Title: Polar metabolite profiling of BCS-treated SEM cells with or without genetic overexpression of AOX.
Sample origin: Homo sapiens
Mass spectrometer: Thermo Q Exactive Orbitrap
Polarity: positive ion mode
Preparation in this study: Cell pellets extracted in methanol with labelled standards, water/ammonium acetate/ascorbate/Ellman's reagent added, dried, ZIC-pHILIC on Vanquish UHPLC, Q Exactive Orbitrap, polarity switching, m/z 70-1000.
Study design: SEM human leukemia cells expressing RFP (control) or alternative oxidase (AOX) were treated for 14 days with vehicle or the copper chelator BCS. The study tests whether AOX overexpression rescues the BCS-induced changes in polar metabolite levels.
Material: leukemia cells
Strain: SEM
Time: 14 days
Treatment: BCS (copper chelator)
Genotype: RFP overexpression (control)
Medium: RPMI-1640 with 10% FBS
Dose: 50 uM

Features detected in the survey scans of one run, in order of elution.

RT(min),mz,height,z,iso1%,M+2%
18.16,762.755,3.1e5,-,-,-
18.16,812.298,3.0e5,-,-,-
18.16,320.902,3.0e5,-,-,-
18.16,422.883,2.9e5,-,-,-
18.16,960.249,2.4e5,-,-,-
18.16,549.867,2.0e5,-,-,-
18.16,845.767,2.0e5,-,-,-
18.16,803.277,2.0e5,-,-,-
18.16,918.261,1.9e5,-,-,-
18.16,421.868,1.8e5,-,-,-
18.16,795.731,1.7e5,-,-,-
18.16,149.117,1.3e5,-,-,-
18.16,88.112,1.2e5,-,-,-
18.16,100.752,1.2e5,-,-,-
18.16,378.877,1.0e5,-,-,-
18.19,234.927,5.1e5,-,-,-
18.19,509.848,4.3e5,1,54,-
18.19,778.820,3.8e5,-,-,-
18.19,84.963,3.5e5,-,-,-
18.19,128.962,3.3e5,-,-,-
18.19,213.145,2.7e5,-,-,-
18.19,941.709,2.6e5,-,-,-
18.19,234.933,2.5e5,-,-,-
18.19,781.294,2.4e5,-,-,-
18.19,593.327,2.3e5,-,-,-
18.19,302.904,2.3e5,-,-,-
18.19,527.885,2.1e5,-,-,-
18.19,212.032,1.9e5,-,-,-
18.19,72.757,1.9e5,-,-,-
18.19,722.773,1.8e5,-,-,-
18.19,700.790,1.6e5,-,-,-
18.19,887.259,1.4e5,2,109,-
18.19,80.085,1.2e5,-,-,-
18.19,172.152,9.8e4,-,-,-
18.21,128.992,4.8e5,-,-,-
18.21,142.966,1.4e5,-,-,-
18.21,308.884,8.4e4,-,-,-
18.21,75.100,7.8e4,-,-,-
18.24,356.911,2.6e5,-,-,-
18.24,202.921,1.2e5,-,-,-
18.24,174.204,1.1e5,-,-,-
18.24,150.026,1.1e5,-,-,-
18.24,124.087,7.0e4,-,-,-
18.26,559.852,2.1e5,-,-,-
18.26,168.938,1.9e5,-,-,-
18.26,128.926,1.3e5,-,-,-
18.26,178.122,1.2e5,-,-,-
18.26,484.842,1.2e5,-,-,-
18.26,159.185,1.2e5,-,-,-
18.26,100.075,7.7e4,-,-,-
18.29,413.264,2.9e5,1,31,-
18.29,128.970,1.4e5,-,-,-
18.29,205.085,1.2e5,-,-,-
18.29,418.869,1.2e5,-,-,-
18.29,100.112,9.7e4,-,-,-
18.29,292.907,9.5e4,-,-,-
18.29,209.972,8.5e4,-,-,-
18.29,301.139,8.4e4,-,-,-
18.29,268.893,6.4e4,-,-,-
18.29,101.071,6.2e4,-,-,-
18.31,193.143,1.0e5,-,-,-
18.31,112.112,9.4e4,-,-,-
18.31,226.936,9.4e4,-,-,-
18.31,304.247,8.4e4,-,-,-
18.31,250.999,6.7e4,-,-,-
18.31,250.177,6.6e4,-,-,-
18.31,73.065,6.1e4,-,-,-
18.31,118.122,5.4e4,-,-,-
18.31,104.992,4.9e4,-,-,-
18.34,484.894,1.1e5,-,-,-
18.34,141.138,1.1e5,-,-,-
18.34,186.943,1.1e5,-,-,-
18.34,123.055,7.7e4,-,-,-
18.34,161.164,7.3e4,-,-,-
18.34,327.077,6.4e4,-,-,-
18.34,107.070,5.6e4,-,-,-
18.34,86.060,4.6e4,-,-,-
18.36,286.927,1.8e5,-,-,-
18.36,114.055,5.1e4,-,-,-
18.36,228.231,5.1e4,-,-,-
18.38,140.971,3.1e5,-,-,-
18.38,180.963,2.4e5,-,-,-
18.38,433.329,1.9e5,-,-,-
18.38,192.138,1.0e5,-,-,-
18.38,249.184,8.1e4,-,-,-
18.38,150.127,4.6e4,-,-,-
18.38,91.054,3.6e4,-,-,-
18.41,101.059,9.0e4,-,-,-
18.41,213.159,8.2e4,-,-,-
18.41,168.938,7.4e4,-,-,-
18.41,378.903,6.0e4,-,-,-
18.41,295.210,4.7e4,-,-,-
18.41,261.241,4.2e4,-,-,-
18.41,328.010,3.9e4,-,-,-
18.43,144.138,8.3e4,-,-,-
18.43,170.117,4.9e4,-,-,-
18.43,146.980,4.8e4,-,-,-
18.43,132.102,4.4e4,-,-,-
18.43,136.075,3.5e4,-,-,-
18.46,652.762,9.6e4,-,-,-
18.46,586.818,7.3e4,-,-,-
18.46,144.920,6.4e4,-,-,-
18.46,714.734,5.9e4,-,-,-
18.46,736.743,5.8e4,-,-,-
18.46,371.313,5.1e4,-,-,-
18.46,169.122,4.9e4,-,-,-
18.46,231.158,4.8e4,-,-,-
18.46,169.085,4.4e4,-,-,-
18.46,142.122,3.7e4,-,-,-
18.46,464.816,3.7e4,-,-,-
18.46,90.055,3.5e4,-,-,-
18.48,462.818,4.2e5,-,-,-
18.48,334.872,3.5e5,-,-,-
18.48,502.811,2.8e5,-,-,-
18.48,568.780,2.8e5,-,-,-
18.48,418.854,2.0e5,-,-,-
18.48,440.836,1.8e5,-,-,-
18.48,312.891,1.5e5,-,-,-
18.48,608.774,1.5e5,-,-,-
18.48,144.982,1.5e5,-,-,-
18.48,234.133,1.4e5,-,-,-
18.48,630.779,1.2e5,-,-,-
18.48,480.854,1.2e5,-,-,-
18.48,546.802,1.2e5,-,-,-
18.48,330.875,1.2e5,-,-,-
18.48,674.740,1.1e5,-,-,-
18.48,149.059,1.1e5,-,-,-
18.48,502.837,1.1e5,-,-,-
18.48,692.777,1.0e5,-,-,-
18.48,524.818,9.9e4,-,-,-
18.48,608.800,8.7e4,-,-,-
18.48,714.760,8.4e4,-,-,-
18.48,436.838,8.2e4,-,-,-
18.48,228.909,8.0e4,-,-,-
18.48,670.799,7.9e4,-,-,-
18.48,564.835,6.8e4,-,-,-
18.48,542.857,6.5e4,-,-,-
18.48,280.161,6.5e4,-,-,-
18.48,155.106,6.1e4,-,-,-
18.48,780.703,5.9e4,-,-,-
18.48,434.332,5.0e4,-,-,-
18.48,151.111,4.8e4,-,-,-
18.48,602.791,4.4e4,-,-,-
18.48,820.725,4.2e4,-,-,-
18.48,398.844,4.1e4,-,-,-
18.51,224.912,2.6e5,-,-,-
18.51,144.921,1.1e5,-,-,-
18.51,186.918,1.1e5,-,-,-
18.51,268.901,9.8e4,-,-,-
18.51,144.932,6.0e4,-,-,-
18.51,624.744,5.9e4,-,-,-
18.51,646.753,4.5e4,-,-,-
18.51,160.133,4.1e4,-,-,-
18.51,153.065,3.5e4,-,-,-
18.51,758.721,3.4e4,-,-,-
18.54,412.820,2.8e5,-,-,-
18.54,478.792,2.2e5,-,-,-
18.54,584.755,1.4e5,-,-,-
18.54,518.785,1.3e5,-,-,-
18.54,668.737,6.8e4,-,-,-
18.54,624.771,6.7e4,-,-,-
18.54,562.772,6.3e4,-,-,-
18.54,374.825,6.0e4,-,-,-
18.54,518.811,5.3e4,-,-,-
18.54,686.769,5.3e4,-,-,-
18.54,706.689,5.2e4,-,-,-
18.54,558.826,4.8e4,-,-,-
18.54,116.107,4.0e4,-,-,-
18.56,129.138,4.2e5,-,-,-
18.56,372.827,3.8e5,-,-,-
18.56,350.846,1.6e5,-,-,-
18.56,308.855,1.1e5,-,-,-
18.56,144.922,1.1e5,-,-,-
18.56,434.828,9.8e4,-,-,-
18.56,144.933,9.3e4,-,-,-
18.56,456.810,8.7e4,-,-,-
18.56,600.729,7.9e4,-,-,-
18.56,534.759,7.8e4,-,-,-
18.56,496.829,6.2e4,-,-,-
18.56,540.794,5.8e4,-,-,-
18.56,196.937,5.3e4,-,-,-
18.56,412.846,4.6e4,-,-,-
18.56,618.761,3.7e4,-,-,-
18.59,388.802,2.6e5,-,-,-
18.59,268.863,2.0e5,-,-,-
18.59,428.794,2.0e5,-,-,-
18.59,494.766,1.5e5,-,-,-
18.59,80.954,1.1e5,-,-,-
18.59,328.864,7.1e4,-,-,-
18.59,616.700,6.9e4,-,-,-
18.59,240.886,6.4e4,-,-,-
18.59,512.802,5.5e4,-,-,-
18.59,390.799,5.2e4,-,-,-
18.59,534.784,4.7e4,-,-,-
18.59,187.180,4.5e4,-,-,-
18.59,428.818,4.3e4,-,-,-
18.59,578.747,4.0e4,-,-,-
18.59,722.665,3.5e4,-,-,-
18.61,322.830,4.9e5,-,-,-
18.61,228.195,1.7e5,1,15,-
18.61,510.740,1.4e5,-,-,-
18.61,444.768,1.3e5,-,-,-
18.61,202.892,1.2e5,-,-,-
18.61,366.819,1.1e5,-,-,-
18.61,199.180,1.1e5,-,-,-
18.61,450.802,6.8e4,-,-,-
18.61,244.883,6.2e4,-,-,-
18.61,472.784,6.0e4,-,-,-
18.61,550.734,5.5e4,-,-,-
18.61,239.127,5.1e4,-,-,-
18.61,160.908,5.1e4,-,-,-
18.61,164.897,4.6e4,-,-,-
18.61,430.791,4.4e4,-,-,-
18.61,632.675,4.0e4,-,-,-
18.61,550.759,3.6e4,-,-,-
18.61,566.704,3.5e4,-,-,-
18.61,734.692,3.4e4,-,-,-
18.64,284.836,1.9e5,-,-,-
18.64,404.775,1.6e5,-,-,-
18.64,250.050,1.5e5,-,-,-
18.64,239.148,1.2e5,-,-,-
18.64,324.828,1.1e5,-,-,-
18.64,526.714,9.9e4,-,-,-
18.64,466.776,6.7e4,-,-,-
18.64,344.838,6.2e4,-,-,-
18.64,156.945,5.9e4,-,-,-
18.64,528.777,5.1e4,-,-,-
18.64,488.759,5.0e4,-,-,-
18.64,590.776,4.8e4,-,-,-
18.64,406.773,4.6e4,-,-,-
18.64,648.649,4.3e4,-,-,-
18.64,528.713,3.9e4,-,-,-
18.64,612.754,3.8e4,-,-,-
18.64,650.711,3.7e4,-,-,-
18.66,338.804,3.1e5,-,-,-
18.66,382.794,1.2e5,-,-,-
18.66,504.733,6.8e4,-,-,-
18.66,566.730,4.5e4,-,-,-
18.66,628.728,4.5e4,-,-,-
18.66,626.665,3.8e4,-,-,-
18.66,384.791,3.6e4,-,-,-
18.66,664.623,3.5e4,-,-,-
18.69,216.867,5.4e5,-,-,-
18.69,300.810,2.1e5,-,-,-
18.69,260.857,1.4e5,-,-,-
18.69,218.865,1.1e5,-,-,-
18.69,520.707,6.2e4,-,-,-
18.69,190.049,5.5e4,-,-,-
18.69,666.686,5.0e4,-,-,-
18.69,429.237,4.9e4,-,-,-
18.69,422.747,4.8e4,-,-,-
18.69,766.637,4.6e4,-,-,-
18.69,130.142,3.6e4,-,-,-
18.69,238.890,3.6e4,-,-,-
18.69,176.866,3.5e4,-,-,-
18.69,604.687,3.4e4,-,-,-
18.72,96.927,4.1e5,-,-,-
18.72,420.749,1.4e5,-,-,-
18.72,173.080,1.3e5,-,-,-
18.72,194.117,1.0e5,-,-,-
18.72,340.802,8.5e4,-,-,-
18.72,460.743,8.4e4,-,-,-
18.72,542.689,7.3e4,-,-,-
18.72,138.919,6.5e4,-,-,-
18.72,296.130,5.8e4,-,-,-
18.72,544.752,5.6e4,-,-,-
18.72,444.793,5.2e4,-,-,-
18.72,582.705,4.7e4,-,-,-
18.72,606.750,3.9e4,-,-,-
18.72,262.855,3.8e4,-,-,-
18.74,360.812,8.0e4,-,-,-
18.74,482.750,6.0e4,-,-,-
18.74,176.869,4.6e4,-,-,-
18.74,378.783,3.8e4,-,-,-
18.74,684.655,3.8e4,-,-,-
18.77,314.786,3.5e5,-,-,-
18.77,232.841,2.0e5,-,-,-
18.77,276.830,1.6e5,-,-,-
18.77,376.785,9.7e4,-,-,-
18.77,180.871,9.4e4,-,-,-
18.77,176.872,8.6e4,-,-,-
18.77,476.742,6.6e4,-,-,-
18.77,644.703,5.9e4,-,-,-
18.77,498.724,5.9e4,-,-,-
18.77,234.839,5.8e4,-,-,-
18.77,278.828,5.1e4,-,-,-
18.77,682.656,4.7e4,-,-,-
18.77,176.867,4.2e4,-,-,-
18.77,400.765,4.0e4,-,-,-
18.77,138.091,3.8e4,-,-,-
18.77,562.720,3.7e4,-,-,-
18.79,354.778,2.1e5,-,-,-
18.79,316.783,1.2e5,-,-,-
18.79,370.751,1.0e5,-,-,-
18.79,356.776,7.4e4,-,-,-
18.79,460.768,7.0e4,-,-,-
18.79,536.682,5.9e4,-,-,-
18.79,172.919,5.6e4,-,-,-
18.79,598.679,5.1e4,-,-,-
18.79,698.630,3.9e4,-,-,-
18.79,782.612,3.8e4,-,-,-
18.79,254.864,3.5e4,-,-,-
18.79,620.658,3.4e4,-,-,-
18.82,414.741,8.0e4,-,-,-
18.82,560.722,6.4e4,-,-,-
18.82,476.716,5.9e4,-,-,-
18.82,622.721,5.6e4,-,-,-
18.82,372.749,4.8e4,-,-,-
18.82,660.678,4.8e4,-,-,-
18.82,416.740,4.2e4,-,-,-
18.82,574.634,4.1e4,-,-,-
18.82,638.695,3.9e4,-,-,-
18.82,662.677,3.8e4,-,-,-
18.82,720.614,3.6e4,-,-,-
18.82,514.698,3.5e4,-,-,-
18.85,167.106,5.0e4,-,-,-
18.85,492.690,4.4e4,-,-,-
18.87,398.767,1.2e5,-,-,-
18.87,436.723,9.6e4,-,-,-
18.87,211.096,4.8e4,-,-,-
18.87,279.092,3.9e4,-,-,-
18.87,576.697,3.8e4,-,-,-
18.87,130.086,3.7e4,-,-,-
18.90,558.659,6.6e4,-,-,-
18.90,438.721,4.3e4,-,-,-
18.92,309.226,8.0e4,-,-,-
18.92,142.086,3.4e4,-,-,-
18.98,168.123,5.9e4,-,-,-
18.98,343.142,4.8e4,-,-,-
19.00,251.185,1.5e5,-,-,-
19.05,112.039,4.7e4,-,-,-
19.08,148.096,3.8e4,-,-,-
19.08,510.740,3.6e4,-,-,-
19.11,388.802,6.9e4,-,-,-
19.11,428.794,4.4e4,-,-,-
19.13,306.857,1.4e5,-,-,-
19.13,372.827,5.5e4,-,-,-
19.16,184.920,1.2e5,-,-,-
19.18,412.820,4.3e4,-,-,-
19.18,181.122,3.6e4,-,-,-
19.18,168.138,3.4e4,-,-,-
19.21,250.891,1.6e5,-,-,-
19.21,290.883,1.0e5,-,-,-
19.21,202.917,4.0e4,-,-,-
19.24,356.854,5.8e4,-,-,-
19.24,218.895,3.5e4,-,-,-
19.26,152.128,7.1e4,-,-,-
19.26,116.070,4.1e4,-,-,-
19.29,250.987,6.2e4,-,-,-
19.31,312.899,5.2e4,-,-,-
19.34,390.875,4.7e4,-,-,-
19.34,167.154,3.7e4,-,-,-
19.34,185.117,3.6e4,-,-,-
19.44,98.984,4.1e4,-,-,-
19.50,234.917,3.1e5,-,-,-
19.50,274.910,2.0e5,-,-,-
19.50,168.946,1.7e5,-,-,-
19.50,154.044,1.0e5,-,-,-
19.50,340.880,9.8e4,-,-,-
19.50,115.123,9.7e4,-,-,-
19.50,380.872,6.1e4,-,-,-
19.50,396.846,4.5e4,-,-,-
19.50,226.936,4.4e4,-,-,-
19.50,446.844,4.4e4,-,-,-
19.50,180.964,4.0e4,-,-,-
19.50,171.101,3.8e4,-,-,-
19.52,218.948,6.3e4,-,-,-
19.52,182.165,3.8e4,-,-,-
19.55,244.190,9.6e4,-,-,-
19.58,139.111,3.8e4,-,-,-
19.60,226.180,1.4e5,-,-,-
19.60,202.921,6.3e4,-,-,-
19.60,140.971,5.8e4,-,-,-
19.60,362.896,4.9e4,-,-,-
19.63,111.091,2.8e5,-,-,-
19.63,177.148,3.9e4,-,-,-
19.65,256.175,4.3e4,-,-,-
19.68,172.133,1.2e5,-,-,-
19.68,287.221,4.8e4,-,-,-
19.68,180.044,4.7e4,-,-,-
19.68,136.105,3.6e4,-,-,-
19.71,163.132,1.5e5,-,-,-
19.71,89.059,7.6e4,-,-,-
19.71,141.051,4.0e4,-,-,-
19.71,200.128,3.8e4,-,-,-
19.71,235.169,3.6e4,-,-,-
19.73,213.098,1.1e5,-,-,-
19.73,214.090,5.9e4,-,-,-
19.73,120.023,5.2e4,-,-,-
19.73,172.116,3.8e4,-,-,-
19.73,125.038,3.6e4,-,-,-
19.76,197.016,1.2e5,-,-,-
19.81,274.943,4.5e4,-,-,-
19.84,139.050,4.8e4,-,-,-
19.84,438.838,4.8e4,-,-,-
19.84,256.983,3.7e4,-,-,-
19.84,82.013,3.7e4,-,-,-
19.86,104.070,9.4e4,-,-,-
19.86,191.127,7.4e4,-,-,-
19.86,221.016,4.9e4,-,-,-
